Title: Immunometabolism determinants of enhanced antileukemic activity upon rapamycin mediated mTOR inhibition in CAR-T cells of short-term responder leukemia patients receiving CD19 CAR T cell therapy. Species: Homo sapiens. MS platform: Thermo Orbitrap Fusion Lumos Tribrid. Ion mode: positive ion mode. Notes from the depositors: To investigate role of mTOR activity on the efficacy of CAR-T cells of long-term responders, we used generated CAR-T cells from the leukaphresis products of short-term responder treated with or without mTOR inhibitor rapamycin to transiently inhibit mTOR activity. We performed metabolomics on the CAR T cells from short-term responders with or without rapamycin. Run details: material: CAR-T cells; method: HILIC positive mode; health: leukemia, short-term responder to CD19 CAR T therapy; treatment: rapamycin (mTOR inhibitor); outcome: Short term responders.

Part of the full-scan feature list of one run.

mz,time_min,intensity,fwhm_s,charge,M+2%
287.0442,8.75,5.0e5,10,-,-
283.0501,8.75,4.6e5,11,-,-
446.0537,8.75,2.5e5,11,1,53
444.0566,8.75,2.0e5,10,-,-
393.0506,8.75,1.6e5,11,-,-
366.5488,8.75,1.4e5,12,-,-
71.0370,8.75,1.2e5,10,-,-
181.0376,8.76,3.4e5,11,-,-
553.0587,8.76,2.9e5,14,-,-
554.0570,8.76,2.4e5,13,-,-
144.9867,8.76,2.1e5,7,-,-
144.9884,8.77,2.4e5,9,-,-
111.0553,8.77,2.3e5,7,-,-
124.0869,8.78,4.2e5,7,-,-
144.9891,8.78,2.3e5,10,-,-
92.0368,8.78,1.7e5,4,-,-
146.9872,8.78,1.2e5,14,-,-
121.9661,8.79,8.6e5,3,1,44
120.9821,8.79,5.5e5,7,-,-
105.9535,8.79,3.4e5,19,-,-
145.9791,8.79,1.9e5,17,-,-
122.9803,8.80,2.5e5,21,-,-
105.1103,8.80,1.6e5,3,-,-
130.0975,8.80,1.1e5,6,-,-
103.9553,8.81,8.3e5,10,-,-
130.1589,8.81,3.6e5,2,-,-
95.0603,8.82,3.0e5,10,-,-
120.1019,8.82,1.8e5,13,-,-
144.1134,8.82,1.8e5,6,-,-
166.0863,8.82,1.6e5,5,-,-
166.0975,8.82,1.5e5,10,-,-
158.1539,8.83,1.1e6,6,1,-
106.0862,8.83,1.0e6,6,1,-
152.0706,8.83,7.1e5,5,1,-
111.0553,8.83,6.6e5,4,1,4
129.1022,8.83,5.3e5,4,1,-
120.9821,8.83,5.1e5,14,-,-
73.0760,8.83,2.3e5,5,-,-
101.0709,8.83,2.3e5,5,-,-
149.1073,8.83,1.5e5,4,-,-
124.0869,8.84,8.6e5,5,1,-
125.1073,8.84,8.6e5,7,1,-
170.1288,8.84,5.8e5,5,1,6
156.1131,8.84,2.8e5,6,-,-
247.1667,8.84,2.7e5,13,-,-
97.0760,8.84,2.6e5,5,-,-
139.1230,8.84,2.6e5,33,-,-
197.1285,8.84,2.2e5,5,-,-
211.1441,8.84,1.9e5,5,-,-
144.9770,8.84,1.9e5,3,-,-
136.0618,8.84,1.8e5,5,-,-
87.0553,8.84,1.6e5,6,-,-
154.0863,8.84,1.4e5,3,-,-
274.0857,8.84,1.4e5,12,-,-
663.4536,8.85,2.3e5,18,1,-
105.0658,8.85,1.8e5,5,-,-
111.0917,8.85,1.7e5,26,-,-
120.0807,8.85,1.7e5,17,-,-
196.1444,8.85,1.3e5,6,-,-
256.3000,8.85,1.3e5,53,-,-
89.0345,8.86,2.4e5,3,-,-
122.0812,8.86,1.7e5,33,-,-
392.2463,8.87,1.6e5,52,-,-
118.0862,8.88,3.1e5,6,-,-
117.1134,8.89,4.2e5,2,-,-
117.1135,8.92,8.5e5,5,-,-
81.0447,8.94,6.3e5,24,-,-
104.1069,8.94,3.9e5,2,-,-
92.0369,8.94,2.6e5,12,-,-
119.1259,8.94,2.6e5,2,-,-
95.0603,8.96,2.8e5,11,-,-
100.1120,8.97,3.7e5,3,-,-
125.0709,8.97,1.5e5,4,-,-
235.2381,8.99,9.3e5,5,1,-
156.9840,8.99,4.5e5,17,-,-
106.0862,8.99,4.3e5,7,-,-
152.0473,8.99,1.7e5,60,-,-
158.9810,8.99,1.4e5,17,-,-
117.1135,9.00,8.1e5,4,-,-
122.0964,9.00,2.8e5,99,-,-
134.1175,9.00,1.5e5,5,-,-
126.1365,9.00,1.3e5,69,-,-
89.0345,9.01,4.1e5,7,-,-
124.0869,9.03,5.8e5,25,-,-
104.1069,9.03,3.6e5,3,-,-
251.0697,9.03,2.7e5,15,1,-
261.0779,9.03,2.2e5,59,-,-
118.1278,9.03,1.2e5,10,-,-
153.0902,9.04,4.8e5,34,1,39
106.0862,9.04,4.4e5,5,-,-
92.0369,9.06,2.3e5,9,-,-
208.1162,9.07,1.5e6,5,1,-
246.1701,9.07,3.9e5,5,1,-
117.1135,9.08,7.9e5,4,-,-
118.0863,9.08,7.5e5,11,-,-
125.1073,9.09,4.8e5,5,-,-
103.9554,9.09,4.1e5,7,-,-
125.0709,9.10,2.5e5,8,1,-
95.0604,9.11,3.0e5,3,-,-
117.1135,9.12,8.2e5,8,-,-
81.0447,9.14,6.2e5,9,-,-
125.0709,9.14,3.2e5,2,-,-
89.0346,9.15,5.1e5,6,-,-
83.0604,9.15,1.4e6,13,-,-
125.1073,9.15,4.5e5,3,-,-
106.0863,9.15,4.4e5,5,-,-
104.1070,9.17,2.6e5,15,-,-
121.9661,9.18,3.6e5,42,-,-
225.1599,9.18,1.3e5,30,-,-
106.0863,9.19,5.3e5,11,1,-
95.0604,9.19,3.1e5,4,-,-
115.0866,9.19,2.8e5,2,-,-
203.0526,9.19,1.9e5,5,-,-
198.0873,9.19,1.6e5,4,-,-
80.9478,9.19,1.3e5,18,-,-
279.0388,9.20,2.3e5,8,1,-
125.1073,9.21,4.6e5,5,-,-
103.9554,9.22,3.1e5,43,-,-
95.0603,9.22,2.8e5,2,-,-
220.1181,9.23,2.0e5,3,-,-
101.0709,9.23,1.8e5,19,-,-
117.1135,9.24,7.3e5,10,-,-
92.0369,9.25,2.3e5,5,-,-
115.0866,9.26,4.3e5,4,-,-
182.1086,9.26,1.3e5,7,-,-
95.0604,9.27,2.9e5,7,-,-
125.1073,9.32,3.8e5,5,-,-
100.1121,9.33,2.8e5,9,-,-
115.0866,9.34,9.1e5,6,1,-
721.5058,9.34,2.1e5,58,-,-
187.1442,9.34,1.1e5,18,-,-
83.0604,9.35,1.5e6,5,-,-
162.0087,9.35,3.8e5,23,-,-
207.1240,9.35,2.0e5,24,-,-
234.1966,9.35,1.9e5,34,-,-
164.0069,9.35,1.7e5,17,-,-
180.0387,9.35,1.2e5,13,-,-
220.1810,9.36,2.7e5,31,-,-
92.0369,9.36,2.3e5,9,-,-
206.1400,9.36,2.1e5,22,1,-
232.1545,9.36,2.0e5,5,1,-
119.1260,9.37,7.3e5,33,-,-
181.0334,9.38,1.2e6,18,-,-
223.0748,9.38,1.7e5,8,-,-
106.0863,9.39,8.4e5,6,-,-
81.0447,9.39,5.9e5,16,-,-
262.0857,9.39,3.3e5,59,-,-
95.0604,9.39,3.0e5,3,-,-
276.1013,9.41,6.4e5,7,1,-
334.1543,9.41,2.7e5,7,-,-
298.0833,9.41,1.3e5,8,-,-
265.1772,9.42,1.4e6,20,1,-
117.1136,9.42,6.1e5,7,-,-
197.1284,9.43,2.1e5,49,-,-
251.0697,9.44,6.7e5,15,1,6
95.0604,9.44,3.1e5,8,-,-
83.0604,9.45,1.4e6,5,-,-
158.1176,9.46,1.3e6,5,1,-
216.1707,9.46,1.3e5,5,-,-
216.0278,9.51,2.7e5,12,-,-
175.0013,9.51,1.7e5,11,-,-
218.0233,9.52,1.2e5,12,-,-
81.0447,9.53,5.9e5,4,-,-
139.9879,9.53,2.8e5,25,-,-
157.9746,9.53,2.5e5,26,-,-
225.0542,9.53,1.4e5,8,-,-
269.0181,9.53,1.2e5,14,-,-
141.9834,9.54,1.2e5,17,-,-
130.1590,9.56,3.7e5,10,-,-
258.9861,9.57,1.3e5,5,-,-
83.0604,9.58,1.5e6,9,-,-
81.0447,9.58,5.1e5,3,-,-
97.9913,9.58,1.2e5,13,-,-
120.0808,9.59,1.2e6,2,-,-
118.0651,9.59,6.8e5,2,-,-
132.0524,9.59,4.9e5,2,-,-
108.0524,9.59,4.1e5,2,-,-
247.0360,9.60,1.9e5,10,-,-
413.0694,9.60,1.8e5,9,-,-
121.0788,9.61,3.3e5,2,-,-
266.0613,9.61,1.1e5,13,-,-
473.2646,9.61,1.1e5,13,-,-
106.0863,9.62,1.2e6,12,-,-
92.0575,9.62,8.2e5,7,1,-
121.0882,9.62,6.5e5,8,-,-
121.0866,9.62,5.5e5,6,-,-
283.0306,9.62,4.2e5,10,-,-
353.0865,9.62,2.0e5,5,-,-
270.0381,9.62,1.4e5,6,-,-
227.0276,9.62,1.2e5,11,-,-
150.0631,9.63,1.4e6,7,1,13
108.0525,9.63,1.1e6,7,1,-
102.1277,9.63,1.1e6,5,-,-
168.0863,9.63,6.6e5,7,-,-
337.1428,9.63,3.3e5,60,-,-
103.0498,9.63,3.0e5,7,-,-
205.0455,9.63,3.0e5,5,-,-
333.1720,9.63,2.7e5,5,-,-
122.0681,9.63,1.9e5,7,-,-
94.0732,9.63,1.8e5,7,-,-
